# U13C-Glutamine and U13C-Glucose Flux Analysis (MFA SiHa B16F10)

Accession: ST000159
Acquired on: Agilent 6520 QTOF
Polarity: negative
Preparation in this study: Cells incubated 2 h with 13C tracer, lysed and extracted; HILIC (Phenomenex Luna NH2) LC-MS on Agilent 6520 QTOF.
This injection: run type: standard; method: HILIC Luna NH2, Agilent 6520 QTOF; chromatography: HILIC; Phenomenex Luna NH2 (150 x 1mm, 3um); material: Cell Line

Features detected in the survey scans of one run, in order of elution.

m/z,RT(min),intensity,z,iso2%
209.067,0.30,9.7e2,-,-
352.856,0.30,9.4e2,-,-
120.038,0.32,1.5e3,-,-
326.028,0.43,1.5e3,-,-
534.804,0.43,7.7e2,-,-
338.897,0.45,1.0e3,-,-
409.242,0.45,9.7e2,-,-
465.149,0.47,1.2e3,-,-
253.017,0.48,1.1e3,-,-
435.083,0.50,1.5e3,-,-
398.862,0.52,8.1e2,-,-
325.026,0.53,1.4e3,-,-
192.067,0.53,1.0e3,-,-
212.075,0.53,9.4e2,-,-
202.055,0.53,8.2e2,-,-
234.923,0.53,7.6e2,-,-
274.049,0.55,7.7e2,-,-
1015.982,0.60,1.3e3,-,-
326.030,0.63,1.5e3,-,-
332.270,0.65,1.4e3,-,-
329.090,0.67,8.4e2,-,-
249.028,0.68,1.8e3,-,-
465.158,0.70,1.8e3,-,-
192.070,0.70,9.8e2,-,-
345.091,0.70,9.3e2,-,-
395.866,0.70,7.7e2,-,-
286.103,0.75,9.1e2,-,-
318.148,0.77,8.9e2,-,-
150.934,0.77,8.5e2,-,-
398.862,0.80,1.0e3,-,-
338.899,0.80,8.8e2,-,-
249.033,0.82,1.8e3,-,-
234.923,0.82,1.2e3,-,-
393.285,0.82,8.0e2,-,-
406.158,0.87,2.1e3,-,-
263.006,0.90,2.1e3,-,-
212.076,0.90,8.9e2,-,-
332.272,0.93,1.1e3,-,-
234.923,0.95,1.2e3,-,-
277.119,0.98,7.8e2,-,-
409.240,1.02,9.2e2,-,-
352.857,1.02,8.7e2,-,-
332.269,1.03,1.5e3,-,-
261.056,1.03,1.0e3,-,-
466.167,1.05,9.0e2,-,-
475.840,1.05,8.9e2,-,-
194.938,1.07,1.8e3,-,-
249.036,1.10,2.0e3,-,-
443.127,1.10,1.5e3,1,-
635.207,1.10,9.4e2,-,-
291.098,1.12,9.2e2,-,-
407.152,1.13,7.9e2,-,-
327.030,1.13,7.9e2,-,-
356.993,1.17,1.1e3,-,-
194.935,1.18,1.5e3,-,-
212.076,1.20,1.0e3,-,-
356.997,1.23,8.9e2,-,-
290.063,1.25,8.1e2,-,-
409.235,1.28,8.6e2,-,-
334.143,1.30,9.4e2,-,-
727.994,1.30,8.0e2,-,-
291.102,1.32,1.1e3,-,-
338.895,1.32,9.6e2,-,-
286.101,1.32,9.3e2,-,-
253.017,1.35,1.1e3,-,-
393.288,1.35,7.8e2,-,-
325.029,1.37,1.4e3,-,-
233.925,1.38,9.6e2,-,-
202.052,1.40,9.0e2,-,-
326.028,1.43,1.2e3,-,-
600.234,1.43,9.1e2,-,-
194.936,1.50,1.7e3,-,-
211.079,1.50,1.5e3,-,-
272.102,1.50,1.0e3,-,-
209.069,1.50,9.2e2,-,-
291.099,1.50,8.0e2,-,-
439.112,1.50,7.7e2,-,-
418.075,1.52,8.4e2,-,-
361.185,1.52,8.0e2,-,-
519.111,1.52,7.7e2,-,-
121.030,1.57,8.1e2,-,-
290.061,1.57,7.9e2,-,-
358.875,1.58,7.9e2,-,-
212.076,1.62,9.1e2,-,-
338.899,1.62,8.4e2,-,-
465.157,1.63,1.8e3,-,-
253.019,1.63,1.2e3,-,-
205.159,1.65,8.0e2,-,-
249.036,1.67,1.7e3,-,-
443.131,1.67,1.6e3,-,-
407.158,1.67,8.2e2,-,-
212.078,1.72,9.3e2,-,-
635.203,1.73,8.0e2,-,-
1176.236,1.75,1.0e3,-,-
176.930,1.78,7.9e2,-,-
234.077,1.85,8.7e2,-,-
364.891,1.85,7.6e2,-,-
312.987,1.87,9.5e2,-,-
233.046,1.88,2.0e3,-,-
233.924,1.88,1.4e3,-,-
176.984,1.88,1.2e3,-,-
61.989,1.88,1.0e3,-,-
122.967,1.88,1.0e3,-,-
254.960,1.88,9.6e2,-,-
423.100,1.88,8.6e2,-,-
389.122,1.90,1.4e3,-,-
388.133,1.90,1.4e3,-,-
463.274,1.90,9.3e2,-,-
373.123,1.90,7.9e2,-,-
416.268,1.92,1.9e3,-,-
334.144,1.92,1.3e3,-,-
347.092,1.92,1.2e3,-,-
418.248,1.92,1.0e3,-,-
290.068,1.92,9.0e2,-,-
351.105,1.92,7.7e2,-,-
175.161,1.92,7.7e2,-,-
141.016,1.93,2.0e3,-,-
304.061,1.93,1.7e3,-,-
339.036,1.93,1.4e3,-,-
326.026,1.93,1.2e3,-,-
276.049,1.93,1.1e3,-,-
487.289,1.93,1.0e3,-,-
332.096,1.93,9.7e2,-,-
277.118,1.93,9.7e2,-,-
250.077,1.93,9.2e2,-,-
390.245,1.93,8.2e2,-,-
234.922,1.95,1.4e3,-,-
361.188,1.95,1.3e3,-,-
404.230,1.95,1.1e3,-,-
214.913,1.95,1.1e3,-,-
232.062,1.95,1.0e3,-,-
329.094,1.95,9.9e2,-,-
333.106,1.95,9.7e2,-,-
377.185,1.95,8.5e2,-,-
306.061,1.95,8.4e2,-,-
350.112,1.95,8.2e2,-,-
330.994,1.95,8.0e2,-,-
318.149,1.97,1.7e3,-,-
327.021,1.97,1.6e3,-,-
285.046,1.97,1.6e3,-,-
489.283,1.97,1.1e3,-,-
448.262,1.97,1.0e3,-,-
330.084,1.97,9.6e2,-,-
350.106,1.97,8.8e2,-,-
423.095,1.97,8.6e2,-,-
176.981,1.98,1.6e3,-,-
289.066,1.98,1.5e3,-,-
291.101,1.98,1.5e3,-,-
473.288,1.98,1.4e3,1,-
288.066,1.98,1.2e3,-,-
447.273,2.00,1.6e3,-,-
607.376,2.00,8.6e2,-,-
463.278,2.00,7.8e2,-,-
288.908,2.02,1.4e3,-,-
433.291,2.03,1.8e3,-,-
353.128,2.03,1.0e3,-,-
304.063,2.05,1.8e3,-,-
449.287,2.05,1.5e3,-,-
310.901,2.05,1.4e3,-,-
331.103,2.05,1.2e3,-,-
317.093,2.05,8.8e2,-,-
581.361,2.05,8.4e2,-,-
332.090,2.05,7.7e2,-,-
254.958,2.07,8.9e2,-,-
489.292,2.10,1.0e3,-,-
461.289,2.12,1.4e3,-,-
363.204,2.13,8.0e2,-,-
192.069,2.15,1.7e3,-,-
432.263,2.15,1.4e3,-,-
246.941,2.17,1.3e3,-,-
235.113,2.17,1.0e3,-,-
418.248,2.17,9.0e2,-,-
375.135,2.18,1.5e3,-,-
489.138,2.18,1.1e3,-,-
261.124,2.20,1.3e3,-,-
434.290,2.20,9.8e2,-,-
367.223,2.20,8.0e2,-,-
287.056,2.22,1.7e3,-,-
261.128,2.22,1.3e3,-,-
459.302,2.22,1.1e3,-,-
304.169,2.22,9.2e2,-,-
414.252,2.22,8.6e2,-,-
393.099,2.23,1.6e3,-,-
475.298,2.23,1.3e3,-,-
427.358,2.25,1.1e3,-,-
361.190,2.25,9.9e2,-,-
241.071,2.27,8.0e2,-,-
350.307,2.27,7.9e2,-,-
208.937,2.28,1.2e3,-,-
219.175,2.28,9.3e2,-,-
209.069,2.28,7.6e2,-,-
585.342,2.32,8.6e2,-,-
416.266,2.33,1.7e3,-,-
402.318,2.33,1.2e3,-,-
332.270,2.33,1.1e3,-,-
655.418,2.33,7.6e2,-,-
308.295,2.35,1.7e3,-,-
283.084,2.35,1.6e3,1,-
367.228,2.35,1.1e3,1,-
304.166,2.35,8.4e2,-,-
225.022,2.35,7.9e2,-,-
121.038,2.37,1.5e3,-,-
635.212,2.37,1.3e3,-,-
346.284,2.37,8.0e2,-,-
254.904,2.38,7.8e2,-,-
356.333,2.40,2.0e3,1,-
396.347,2.40,1.5e3,1,-
417.315,2.40,1.0e3,-,-
120.039,2.42,1.5e3,-,-
356.850,2.42,8.0e2,-,-
319.149,2.42,7.6e2,-,-
775.613,2.45,1.1e3,1,-
545.423,2.45,8.9e2,-,-
388.816,2.47,1.4e3,-,-
480.177,2.47,1.2e3,-,-
176.929,2.47,9.8e2,-,-
474.387,2.47,8.7e2,-,-
444.138,2.47,7.8e2,-,-
123.013,2.48,2.1e3,-,-
403.312,2.48,1.6e3,-,-
354.855,2.48,1.4e3,-,-
171.138,2.48,1.4e3,-,-
655.589,2.48,1.3e3,-,-
386.818,2.48,1.1e3,-,-
612.356,2.48,9.9e2,-,-
350.856,2.48,7.6e2,-,-
225.026,2.50,1.7e3,-,-
209.065,2.50,1.5e3,-,-
673.254,2.50,1.3e3,1,38
404.309,2.50,1.2e3,-,-
291.096,2.50,1.1e3,-,-
419.171,2.50,1.1e3,-,-
360.120,2.50,1.1e3,-,-
123.043,2.50,1.0e3,-,-
299.050,2.50,1.0e3,-,-
329.286,2.52,2.1e3,-,-
253.020,2.52,2.1e3,-,-
793.308,2.52,2.1e3,-,-
233.047,2.52,1.9e3,-,-
473.385,2.52,1.9e3,-,-
123.010,2.52,1.8e3,-,-
794.310,2.52,1.7e3,1,-
433.137,2.52,1.6e3,1,-
263.004,2.52,1.5e3,-,-
681.530,2.52,1.4e3,-,-
553.195,2.52,1.4e3,1,29
254.907,2.52,1.3e3,-,-
237.089,2.52,1.3e3,-,-
727.994,2.52,1.3e3,-,-
587.326,2.52,1.2e3,-,-
261.058,2.52,1.0e3,-,-
958.972,2.52,1.0e3,-,-
137.936,2.52,1.0e3,-,-
653.458,2.52,9.1e2,-,-
298.049,2.52,8.7e2,-,-
299.043,2.52,8.6e2,-,-
246.940,2.52,7.8e2,-,-
563.552,2.52,7.6e2,-,-
233.044,2.53,2.0e3,-,-
294.891,2.53,1.4e3,-,-
587.319,2.53,1.3e3,1,76
413.101,2.53,1.2e3,-,-
705.545,2.53,1.2e3,-,-
234.923,2.53,1.2e3,-,-
659.199,2.53,9.9e2,1,-
138.939,2.53,9.6e2,-,-
636.203,2.53,8.3e2,-,-
718.582,2.53,7.8e2,-,-
393.098,2.55,1.9e3,-,-
635.203,2.55,1.9e3,1,49
121.038,2.55,1.7e3,-,-
358.879,2.55,1.3e3,-,-
611.350,2.55,1.1e3,-,-
509.361,2.55,1.1e3,-,-
395.094,2.55,1.1e3,-,-
213.076,2.55,9.7e2,-,-
261.062,2.55,8.0e2,-,-
1015.983,2.57,2.0e3,1,-
129.092,2.57,7.9e2,-,-
236.180,2.58,1.3e3,-,-
519.112,2.58,1.1e3,-,-
418.076,2.62,1.9e3,-,-
329.095,2.62,1.1e3,-,-
115.076,2.62,8.0e2,-,-
373.105,2.65,9.3e2,-,-
325.035,2.68,1.5e3,-,-
409.092,2.68,1.3e3,-,-
152.933,2.68,8.0e2,-,-
287.058,2.72,2.1e3,-,-
435.084,2.72,1.7e3,1,-
433.292,2.72,1.0e3,-,-
197.059,2.72,8.8e2,-,-
134.971,2.75,1.1e3,-,-
305.078,2.75,1.0e3,-,-
994.938,2.75,8.8e2,-,-
223.024,2.75,8.6e2,-,-
326.034,2.77,1.3e3,-,-
210.931,2.77,1.3e3,-,-
286.910,2.77,1.2e3,-,-
121.033,2.78,7.9e2,-,-
390.806,2.78,7.7e2,-,-
192.071,2.80,7.8e2,-,-
557.084,2.83,8.6e2,-,-
208.934,2.88,2.1e3,-,-
389.308,2.92,1.6e3,-,-
325.030,2.92,1.1e3,-,-
256.237,2.92,8.1e2,-,-
412.114,2.93,1.2e3,-,-
292.892,2.93,1.0e3,-,-
435.149,2.95,1.9e3,-,-
194.937,2.95,1.8e3,-,-
261.057,2.98,1.0e3,-,-
337.898,2.98,7.9e2,-,-
199.169,2.98,7.7e2,-,-
193.055,3.00,1.9e3,-,-
253.020,3.00,1.3e3,-,-
146.027,3.03,1.8e3,-,-
215.034,3.03,9.8e2,-,-
210.928,3.03,9.5e2,-,-
418.080,3.03,9.3e2,-,-
322.209,3.03,8.3e2,-,-
176.928,3.03,8.0e2,-,-
439.272,3.03,7.8e2,-,-
425.258,3.05,9.8e2,-,-
323.193,3.05,9.5e2,-,-
465.162,3.07,1.6e3,-,-
381.232,3.07,1.6e3,-,-
395.245,3.07,1.3e3,-,-
407.156,3.07,1.1e3,-,-
275.103,3.07,1.1e3,-,-
292.889,3.07,9.7e2,-,-
464.268,3.07,8.0e2,-,-
465.153,3.08,1.7e3,-,-
351.218,3.08,1.5e3,1,-
465.302,3.08,1.2e3,-,-
263.006,3.08,1.2e3,-,-
409.242,3.08,1.2e3,-,-
248.045,3.08,9.6e2,-,-
286.912,3.08,8.6e2,-,-
367.235,3.10,1.3e3,-,-
425.254,3.10,9.3e2,-,-
323.190,3.10,8.8e2,-,-
337.204,3.12,1.9e3,-,-
285.044,3.12,1.5e3,-,-
397.226,3.12,1.0e3,-,-
286.908,3.12,9.8e2,-,-
241.216,3.12,8.3e2,-,-
191.054,3.12,8.1e2,-,-
353.203,3.13,1.7e3,-,-
349.208,3.13,1.4e3,-,-
312.045,3.13,1.3e3,-,-
435.082,3.13,1.0e3,-,-
411.239,3.13,8.6e2,-,-
309.175,3.15,2.1e3,-,-
267.147,3.15,1.4e3,-,-
439.114,3.17,9.6e2,-,-
283.074,3.17,9.0e2,-,-
250.144,3.18,9.9e2,-,-
335.900,3.22,7.6e2,-,-
239.065,3.23,8.4e2,-,-
442.136,3.25,1.1e3,-,-
475.223,3.27,2.0e3,1,-
535.260,3.27,1.2e3,-,-
361.006,3.28,7.6e2,-,-
465.154,3.32,1.7e3,-,-
292.892,3.32,8.6e2,-,-
521.241,3.33,1.1e3,-,-
326.033,3.33,1.1e3,-,-
191.053,3.35,9.9e2,-,-
334.142,3.37,1.0e3,-,-
275.166,3.37,8.4e2,-,-
549.318,3.37,8.1e2,-,-
312.172,3.38,1.5e3,-,-
215.034,3.38,1.3e3,-,-
521.247,3.38,9.4e2,-,-
388.817,3.38,8.8e2,-,-
275.162,3.38,7.6e2,-,-
465.167,3.40,1.6e3,-,-
208.935,3.42,1.4e3,-,-
314.043,3.42,1.3e3,-,-
176.983,3.42,1.2e3,-,-
121.032,3.42,8.7e2,-,-
143.033,3.43,8.7e2,-,-
329.091,3.43,8.2e2,-,-
298.157,3.43,8.0e2,-,-
968.000,3.45,1.1e3,-,-
691.973,3.45,1.1e3,-,-
1030.014,3.45,1.1e3,-,-
958.972,3.45,9.5e2,-,-
115.076,3.45,7.6e2,-,-
263.004,3.47,1.2e3,-,-
291.098,3.47,8.8e2,-,-
285.046,3.48,1.4e3,-,-
233.045,3.48,1.2e3,-,-
418.076,3.48,9.5e2,-,-
286.104,3.52,9.0e2,-,-
435.091,3.52,7.6e2,-,-
210.071,3.53,1.0e3,-,-
292.889,3.53,8.0e2,-,-
393.016,3.55,1.5e3,-,-
